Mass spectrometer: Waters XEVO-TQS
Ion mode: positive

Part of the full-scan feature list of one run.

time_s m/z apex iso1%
294 164.889 2.0e6 -
295 148.824 2.5e6 -
295 143.127 2.4e6 -
295 143.255 2.1e6 -
296 83.603 2.4e6 -
296 116.501 2.3e6 -
296 68.049 2.2e6 -
297 180.698 3.8e6 -
297 112.277 1.9e6 -
298 139.671 8.3e6 -
298 181.082 4.9e6 -
298 98.324 2.7e6 -
298 57.233 2.1e6 -
298 173.914 2.1e6 -
298 96.276 2.0e6 -
298 94.740 2.0e6 -
299 58.321 3.1e6 -
299 56.529 3.1e6 -
299 69.650 2.7e6 -
299 142.679 2.0e6 -
300 84.819 2.2e6 -
300 279.842 2.1e6 -
301 104.020 2.0e6 -
301 161.113 2.0e6 -
302 139.735 8.9e6 -
302 99.220 6.5e6 -
302 180.954 4.2e6 -
302 109.013 2.8e6 -
302 109.845 2.3e6 -
302 158.297 2.2e6 -
302 153.304 2.1e6 -
303 136.983 5.6e6 -
303 119.254 5.0e6 -
304 108.693 2.3e6 -
304 112.917 2.0e6 -
305 139.543 6.3e6 -
305 140.183 5.8e6 -
305 56.913 3.0e6 -
305 279.458 2.6e6 -
305 55.696 2.5e6 -
305 142.743 2.4e6 -
305 218.782 2.1e6 -
305 155.224 2.0e6 -
306 160.729 2.4e6 -
306 279.650 2.0e6 -
306 68.561 1.9e6 -
307 97.620 2.7e6 -
307 178.714 2.5e6 -
307 109.269 2.1e6 -
308 83.219 2.7e6 -
308 81.106 2.5e6 -
308 123.670 2.4e6 -
308 67.857 2.0e6 -
309 84.307 2.0e6 -
310 69.074 2.4e6 -
311 82.515 2.2e6 -
312 180.890 5.8e6 -
312 94.868 3.1e6 -
312 82.963 2.8e6 -
312 57.489 2.1e6 -
312 68.946 1.9e6 -
313 180.634 4.3e6 -
313 116.629 3.7e6 -
313 278.434 3.5e6 -
313 94.804 2.7e6 -
313 154.712 2.2e6 -
313 68.754 1.9e6 -
314 181.146 4.7e6 -
314 123.990 2.8e6 -
314 97.300 2.0e6 -
315 94.612 2.4e6 -
317 84.883 2.0e6 -
318 101.716 2.8e6 -
318 102.100 2.4e6 -
319 142.935 2.6e6 -
319 155.096 2.5e6 -
319 101.972 2.4e6 -
319 83.923 2.4e6 -
319 102.228 2.1e6 -
320 102.164 2.6e6 -
321 302.116 3.9e6 -
321 302.052 3.2e6 -
321 302.244 3.1e6 -
321 302.308 2.8e6 -
321 302.180 2.7e6 -
321 101.780 2.7e6 -
321 101.908 2.6e6 -
321 302.372 2.5e6 -
321 301.860 2.4e6 -
321 81.042 2.4e6 -
321 68.689 2.3e6 -
321 101.844 2.2e6 -
321 55.568 2.0e6 -
322 301.924 3.7e6 -
322 301.668 3.4e6 -
322 301.732 3.1e6 -
322 102.292 2.2e6 -
322 301.540 2.1e6 -
323 110.037 3.0e6 -
324 301.796 2.9e6 -
324 177.114 2.4e6 -
324 102.036 2.3e6 -
325 301.988 4.1e6 -
325 142.871 2.5e6 -
325 108.693 2.2e6 -
325 173.850 2.0e6 -
326 98.132 3.5e6 -
327 83.795 3.0e6 -
327 123.158 2.1e6 -
327 112.021 2.0e6 -
328 173.658 2.7e6 -
329 116.949 3.7e6 -
329 154.840 2.2e6 -
329 173.722 2.2e6 -
330 173.914 2.6e6 -
330 173.786 2.1e6 -
331 279.394 2.6e6 -
331 280.162 1.9e6 -
332 155.160 2.4e6 -
332 280.034 2.1e6 -
332 174.234 1.9e6 -
333 83.731 3.4e6 -
333 96.212 3.1e6 -
335 83.987 3.3e6 -
335 279.458 2.6e6 -
335 142.807 2.1e6 -
336 180.442 3.1e6 -
336 137.367 2.1e6 -
337 279.970 2.4e6 -
337 80.722 2.1e6 -
337 69.522 1.9e6 -
338 111.317 4.5e6 -
339 279.586 2.3e6 -
339 69.010 2.1e6 -
340 176.986 2.0e6 -
340 112.149 2.0e6 -
341 164.825 2.1e6 -
341 95.636 2.0e6 -
342 84.115 2.6e6 -
342 279.522 2.5e6 -
343 112.981 2.0e6 -
343 280.162 2.0e6 -
344 143.063 3.1e6 -
344 148.632 2.1e6 -
345 279.906 2.3e6 -
345 183.963 1.9e6 -
346 84.947 1.9e6 -
347 125.142 3.9e6 -
347 108.949 2.9e6 -
347 124.182 2.8e6 -
347 112.213 1.9e6 -
348 157.721 2.2e6 -
348 111.957 1.9e6 -
350 119.830 2.2e6 -
351 136.471 2.2e6 -
351 140.375 2.0e6 -
352 179.226 2.0e6 -
353 95.700 2.8e6 -
353 142.743 2.3e6 -
353 104.148 2.1e6 -
353 56.529 1.9e6 -
354 123.606 2.3e6 -
354 109.653 2.2e6 -
354 279.842 2.0e6 -
356 108.757 3.9e6 -
356 95.892 3.1e6 -
356 279.778 3.0e6 -
356 117.397 2.2e6 -
356 83.539 2.1e6 -
356 149.016 2.0e6 -
357 178.778 2.0e6 -
357 279.586 2.0e6 -
357 109.589 2.0e6 -
358 124.502 2.0e6 -
359 69.010 2.0e6 -
360 81.106 2.0e6 -
361 111.893 2.6e6 -
362 164.569 2.3e6 -
362 80.914 2.1e6 -
363 83.667 2.7e6 -
363 142.615 2.2e6 -
363 154.648 2.1e6 -
364 94.740 2.6e6 -
364 98.324 2.2e6 -
364 125.782 2.2e6 -
364 154.520 2.0e6 -
365 55.696 2.9e6 -
366 95.828 3.0e6 -
366 124.118 2.5e6 -
366 109.781 2.2e6 -
367 154.968 2.0e6 -
368 124.822 4.3e6 -
368 123.734 2.6e6 -
368 154.904 2.4e6 -
368 153.304 2.1e6 -
368 123.670 2.0e6 -
368 160.729 1.9e6 -
369 96.148 2.9e6 -
369 155.096 2.6e6 -
369 218.974 2.3e6 -
